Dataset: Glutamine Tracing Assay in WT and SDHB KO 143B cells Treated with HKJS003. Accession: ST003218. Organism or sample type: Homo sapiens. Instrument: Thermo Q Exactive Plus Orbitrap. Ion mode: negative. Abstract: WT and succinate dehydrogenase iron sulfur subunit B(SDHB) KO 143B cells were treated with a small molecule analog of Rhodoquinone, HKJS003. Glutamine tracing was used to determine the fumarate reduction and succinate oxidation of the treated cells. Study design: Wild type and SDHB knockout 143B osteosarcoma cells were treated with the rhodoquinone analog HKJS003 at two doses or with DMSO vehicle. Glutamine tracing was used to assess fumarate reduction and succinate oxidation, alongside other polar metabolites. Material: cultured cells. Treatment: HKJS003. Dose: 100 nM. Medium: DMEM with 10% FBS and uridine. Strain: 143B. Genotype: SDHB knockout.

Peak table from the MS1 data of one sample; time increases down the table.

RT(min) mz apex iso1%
13.83 207.088 8.4e4 -
13.83 97.003 8.1e4 -
13.83 212.057 8.0e4 -
13.83 132.039 7.6e4 -
13.83 144.019 7.0e4 -
13.83 115.029 6.9e4 -
13.83 155.045 6.4e4 -
13.83 108.032 6.2e4 -
13.83 119.035 6.1e4 -
13.83 178.073 6.1e4 -
13.83 85.998 6.0e4 -
13.83 174.041 5.8e4 -
13.83 197.058 5.8e4 -
13.83 160.070 5.6e4 -
13.83 164.065 5.5e4 -
13.83 186.067 5.4e4 -
13.83 215.068 5.4e4 -
13.83 215.057 5.4e4 -
13.83 201.089 5.2e4 -
13.83 156.041 5.1e4 -
13.83 168.077 5.0e4 -
13.83 163.050 4.9e4 -
13.83 176.065 4.9e4 -
13.83 217.084 4.8e4 -
13.83 245.079 4.8e4 -
13.83 72.992 4.4e4 -
13.83 164.057 4.3e4 -
13.83 181.051 4.3e4 -
13.85 117.020 2.0e5 -
13.85 132.019 1.3e5 -
13.85 76.003 1.3e5 -
13.85 148.062 1.0e5 -
13.85 199.073 1.0e5 -
13.85 115.014 9.7e4 -
13.85 123.030 9.1e4 -
13.85 79.029 7.5e4 -
13.85 94.040 7.4e4 -
13.85 188.093 7.2e4 -
13.85 170.046 7.1e4 -
13.85 168.041 7.0e4 -
13.85 182.056 6.9e4 -
13.85 117.045 6.9e4 -
13.85 158.054 6.8e4 -
13.85 123.038 6.7e4 -
13.85 153.066 6.1e4 -
13.85 131.043 6.0e4 -
13.85 192.077 5.8e4 -
13.85 149.082 5.7e4 -
13.85 187.073 5.7e4 -
13.85 180.041 5.7e4 -
13.85 218.104 5.6e4 -
13.85 167.045 5.5e4 -
13.85 181.072 5.3e4 -
13.85 140.071 5.3e4 -
13.85 84.027 5.3e4 -
13.85 124.014 5.2e4 -
13.85 188.046 5.1e4 -
13.85 139.014 4.9e4 -
13.85 187.081 4.9e4 -
13.88 94.003 2.6e5 -
13.88 126.019 7.2e4 -
13.88 146.046 6.3e4 -
13.88 172.070 6.0e4 -
13.88 135.038 5.9e4 -
13.88 106.048 5.6e4 -
13.88 227.068 5.5e4 -
13.88 199.097 5.2e4 -
13.88 95.060 4.9e4 -
13.90 151.039 4.9e4 -
13.95 84.019 1.0e5 -
14.00 127.039 4.6e4 -
14.00 172.105 4.6e4 -
14.02 160.892 4.4e4 -
14.05 169.086 6.4e4 -
14.05 182.056 5.9e4 -
14.05 180.041 5.6e4 -
14.07 118.004 6.9e4 -
14.07 115.029 5.9e4 -
14.07 215.068 5.6e4 -
14.07 215.057 5.4e4 -
14.07 218.104 5.1e4 -
14.07 178.073 5.1e4 -
14.07 137.054 5.1e4 -
14.07 122.071 4.9e4 -
14.07 92.032 4.8e4 -
14.07 206.163 4.8e4 -
14.10 155.070 6.9e4 -
14.10 88.003 5.1e4 -
14.10 169.123 4.9e4 -
14.12 84.027 4.7e4 -
14.14 182.046 5.6e4 -
14.14 117.045 5.5e4 -
14.14 164.057 5.2e4 -
14.17 97.003 9.5e4 -
14.17 168.041 7.6e4 -
14.17 164.065 7.2e4 -
14.17 123.038 6.6e4 -
14.17 206.068 6.0e4 -
14.17 136.014 5.7e4 -
14.17 139.014 5.6e4 -
14.17 189.041 5.5e4 -
14.17 192.077 5.4e4 -
14.17 221.068 4.4e4 -
14.17 72.992 4.3e4 -
14.22 117.019 1.3e5 -
14.22 149.060 5.0e4 -
14.22 219.007 4.4e4 -
14.24 196.928 4.4e4 -
14.27 169.123 4.8e4 -
14.29 133.065 6.6e4 -
14.29 111.008 4.5e4 -
14.29 139.975 4.4e4 -
14.31 200.173 6.4e4 -
14.31 118.050 6.3e4 -
14.31 141.055 4.7e4 -
14.36 150.001 5.3e4 -
14.39 117.020 1.7e5 -
14.43 213.149 6.8e4 -
14.43 116.923 5.1e4 -
14.43 156.066 5.0e4 -
14.43 140.034 4.6e4 -
14.46 201.089 5.9e4 -
14.46 194.939 5.6e4 -
14.46 160.892 4.4e4 -
14.48 117.020 2.0e5 -
14.48 149.054 9.3e4 -
14.48 178.073 7.0e4 -
14.48 141.066 6.8e4 -
14.48 206.068 6.7e4 -
14.48 215.057 6.0e4 -
14.48 187.073 5.9e4 -
14.48 158.054 5.7e4 -
14.48 221.068 5.5e4 -
14.48 108.032 5.0e4 -
14.48 138.055 4.4e4 -
14.51 118.004 7.7e4 -
14.51 84.027 7.1e4 -
14.51 119.035 6.6e4 -
14.51 215.068 5.7e4 -
14.51 106.036 4.8e4 -
14.51 92.013 4.8e4 -
14.51 122.071 4.5e4 -
14.53 90.026 6.1e4 -
14.53 131.043 5.3e4 -
14.56 164.115 6.4e4 -
14.56 111.008 4.4e4 -
14.58 92.032 5.8e4 -
14.58 112.003 5.8e4 -
14.58 186.157 5.0e4 -
14.58 124.014 4.7e4 -
14.60 117.020 2.0e5 -
14.60 182.056 6.6e4 -
14.60 129.029 6.4e4 -
14.60 164.057 5.8e4 -
14.60 149.082 5.4e4 -
14.60 176.065 5.2e4 -
14.60 139.014 4.7e4 -
14.60 222.078 4.6e4 -
14.63 197.083 5.6e4 -
14.63 98.966 5.6e4 -
14.63 87.039 5.6e4 -
14.63 106.048 4.6e4 -
14.68 101.018 5.5e4 -
14.68 136.961 4.8e4 -
14.68 219.007 4.4e4 -
14.72 116.079 4.8e4 -
14.75 206.068 6.7e4 -
14.75 159.893 4.6e4 -
14.77 182.056 7.5e4 -
14.77 194.057 6.2e4 -
14.77 188.046 5.6e4 -
14.77 186.042 5.4e4 -
14.77 134.054 5.2e4 -
14.82 215.057 6.2e4 -
14.82 188.939 4.8e4 -
14.82 137.071 4.5e4 -
14.85 189.041 1.1e5 -
14.85 132.039 1.0e5 -
14.85 215.068 8.1e4 -
14.85 164.065 7.8e4 -
14.85 119.035 7.8e4 -
14.85 135.038 7.3e4 -
14.85 197.083 6.8e4 -
14.85 158.054 6.8e4 -
14.85 94.040 6.8e4 -
14.85 218.104 6.6e4 -
14.85 160.070 6.4e4 -
14.85 108.032 6.3e4 -
14.85 130.094 6.3e4 -
14.85 143.045 6.2e4 -
14.85 186.067 6.2e4 -
14.85 167.045 6.1e4 -
14.85 187.081 6.0e4 -
14.85 163.051 5.8e4 -
14.85 181.051 5.6e4 -
14.85 93.045 5.6e4 -
14.85 216.052 5.4e4 -
14.85 181.072 4.8e4 -
14.85 121.059 4.5e4 -
14.87 174.041 9.1e4 -
14.87 187.073 6.5e4 -
14.87 178.073 5.6e4 -
14.87 95.060 5.3e4 -
14.87 168.077 5.0e4 -
14.87 99.008 4.5e4 -
14.89 124.014 5.0e4 -
14.89 145.040 4.5e4 -
14.92 109.003 7.6e4 -
14.92 153.066 5.5e4 -
14.94 117.020 2.1e5 -
14.94 74.992 1.8e5 -
14.94 111.044 5.8e4 -
14.94 112.003 5.4e4 -
14.94 111.008 4.9e4 -
14.94 76.987 4.3e4 -
14.97 201.089 7.0e4 -
14.97 126.019 6.8e4 -
14.97 172.070 6.4e4 -
14.97 132.031 5.5e4 -
14.97 133.991 5.3e4 -
14.97 119.043 5.1e4 -
14.97 116.923 4.4e4 -
15.01 194.939 6.2e4 -
15.04 133.065 4.8e4 -
15.09 117.020 2.9e5 -
15.09 146.046 1.1e5 -
15.09 182.047 1.0e5 -
15.09 123.038 9.7e4 -
15.09 180.041 8.3e4 -
15.09 227.105 8.1e4 -
15.09 84.027 7.5e4 -
15.09 109.003 7.5e4 -
15.09 96.044 7.2e4 -
15.09 231.089 7.2e4 -
15.09 164.057 7.1e4 -
15.09 216.052 7.0e4 -
15.09 186.067 6.9e4 -
15.09 72.992 6.8e4 -
15.09 141.066 6.8e4 -
15.09 194.057 6.7e4 -
15.09 131.043 6.7e4 -
15.09 176.065 6.5e4 -
15.09 163.050 5.7e4 -
15.09 268.096 5.3e4 -
15.09 231.100 5.3e4 -
15.09 257.080 5.2e4 -
15.09 233.068 5.1e4 -
15.09 136.949 5.0e4 -
15.09 181.072 5.0e4 -
15.09 245.079 4.9e4 -
15.09 226.110 4.9e4 -
15.09 281.116 4.4e4 -
15.09 222.078 4.4e4 -
15.09 228.053 4.4e4 -
15.09 240.100 4.4e4 -
15.09 116.079 4.4e4 -
15.11 90.922 5.5e4 -
15.11 133.991 4.3e4 -
15.16 194.939 5.0e4 -
15.18 117.020 2.4e5 -
15.18 170.046 1.0e5 -
15.18 220.084 9.0e4 -
15.18 172.070 6.7e4 -
15.18 139.014 6.6e4 -
15.18 156.041 5.5e4 -
15.18 222.078 5.4e4 -
15.18 233.068 5.4e4 -
15.18 156.894 5.2e4 -
15.18 168.077 5.1e4 -
15.18 137.071 5.1e4 -
15.18 270.100 4.6e4 -
15.18 143.045 4.5e4 -
15.21 188.094 8.7e4 -
15.21 149.082 6.6e4 -
15.21 158.054 6.2e4 -
15.21 160.070 5.7e4 -
15.21 118.050 5.3e4 -
15.23 178.933 4.4e4 -
15.28 159.893 5.7e4 -
15.30 174.946 6.6e4 -
15.30 160.892 5.6e4 -
15.30 133.065 4.9e4 -
15.30 188.939 4.6e4 -
15.33 186.157 4.8e4 -
15.35 132.039 7.8e4 -
15.35 146.046 7.3e4 -
15.35 169.123 5.7e4 -
15.35 215.068 4.5e4 -
15.38 144.019 7.8e4 -
15.38 109.003 7.6e4 -
15.38 112.003 6.2e4 -
15.38 140.034 5.7e4 -
15.38 167.045 5.6e4 -
15.38 84.027 5.4e4 -
15.38 217.084 5.2e4 -
15.38 172.070 5.1e4 -
15.38 124.014 5.0e4 -
15.38 197.058 4.8e4 -
15.43 137.054 7.0e4 -
15.43 131.043 6.2e4 -
15.43 160.070 5.5e4 -
15.43 178.073 5.2e4 -
15.43 188.046 4.6e4 -
15.47 150.001 4.9e4 -
15.50 136.961 5.4e4 -
15.50 99.008 5.1e4 -
15.50 122.987 5.0e4 -
15.50 172.105 4.6e4 -
15.52 109.003 6.6e4 -
15.52 72.992 5.2e4 -
15.55 117.020 1.9e5 -
15.55 156.894 5.8e4 -
15.55 143.045 5.3e4 -
15.55 219.007 4.3e4 -
15.57 136.891 1.5e5 -
15.57 186.067 7.4e4 -
15.57 146.046 6.7e4 -
15.57 218.104 6.3e4 -
15.57 135.894 5.3e4 -
15.57 122.071 5.3e4 -
15.57 226.109 5.0e4 -
15.57 139.975 4.6e4 -
15.57 98.966 4.5e4 -
15.59 169.086 5.4e4 -
15.59 116.079 5.2e4 -
15.62 156.041 7.7e4 -
15.62 194.939 6.5e4 -
15.62 72.992 6.0e4 -
15.62 206.163 5.3e4 -
15.62 125.071 4.7e4 -
15.67 212.057 1.0e5 -
15.67 160.070 7.8e4 -
15.67 85.998 6.5e4 -
15.67 216.052 6.2e4 -
15.67 131.043 4.7e4 -
15.72 186.157 5.3e4 -
15.72 121.059 4.5e4 -
15.74 188.094 7.8e4 -
15.74 163.050 6.6e4 -
15.74 188.046 5.9e4 -
15.74 217.084 5.9e4 -
15.74 167.045 5.8e4 -
15.74 149.082 5.0e4 -
15.74 101.018 4.7e4 -
15.74 116.923 4.5e4 -
15.76 117.020 2.5e5 -
15.76 220.084 8.4e4 -
15.76 119.035 7.8e4 -
15.76 181.072 6.6e4 -
15.76 206.068 6.1e4 -
15.76 122.071 5.7e4 -
15.76 188.065 5.6e4 -
15.76 127.039 4.8e4 -
15.81 219.007 4.9e4 -
15.84 197.083 5.8e4 -
15.84 147.019 4.8e4 -
15.84 136.949 4.4e4 -
15.86 164.057 6.7e4 -
15.89 115.014 1.3e5 -
15.89 94.040 1.1e5 -
15.89 84.027 7.8e4 -
15.89 108.032 5.1e4 -
15.89 124.014 4.5e4 -
15.89 151.070 4.4e4 -
15.91 200.173 6.2e4 -
15.91 199.097 5.4e4 -
15.93 101.018 5.0e4 -
15.93 88.003 4.3e4 -
15.96 160.070 4.8e4 -
15.98 164.115 6.1e4 -
16.01 182.056 8.1e4 -
16.01 182.046 6.9e4 -
16.01 174.030 5.0e4 -
16.01 137.071 4.4e4 -
16.03 74.992 1.8e5 -
16.05 168.041 9.6e4 -
16.05 109.003 8.0e4 -
16.05 144.019 7.1e4 -
16.05 118.950 6.3e4 -
16.05 153.066 6.2e4 -
16.05 143.045 6.1e4 -
16.05 140.034 5.7e4 -
16.05 124.014 5.3e4 -
16.08 164.065 6.0e4 -
16.08 186.041 5.5e4 -
16.08 194.939 5.0e4 -
16.08 151.070 4.6e4 -
16.08 169.123 4.4e4 -
16.08 149.060 4.3e4 -
16.10 188.046 5.8e4 -
16.10 219.007 4.6e4 -
16.13 99.008 5.9e4 -
16.15 117.020 2.6e5 -
16.15 220.084 8.6e4 -
16.15 178.073 8.6e4 -
16.15 206.068 7.7e4 -
16.15 172.070 7.1e4 -
16.15 218.104 6.9e4 -
16.15 217.084 6.5e4 -
16.15 160.070 6.3e4 -
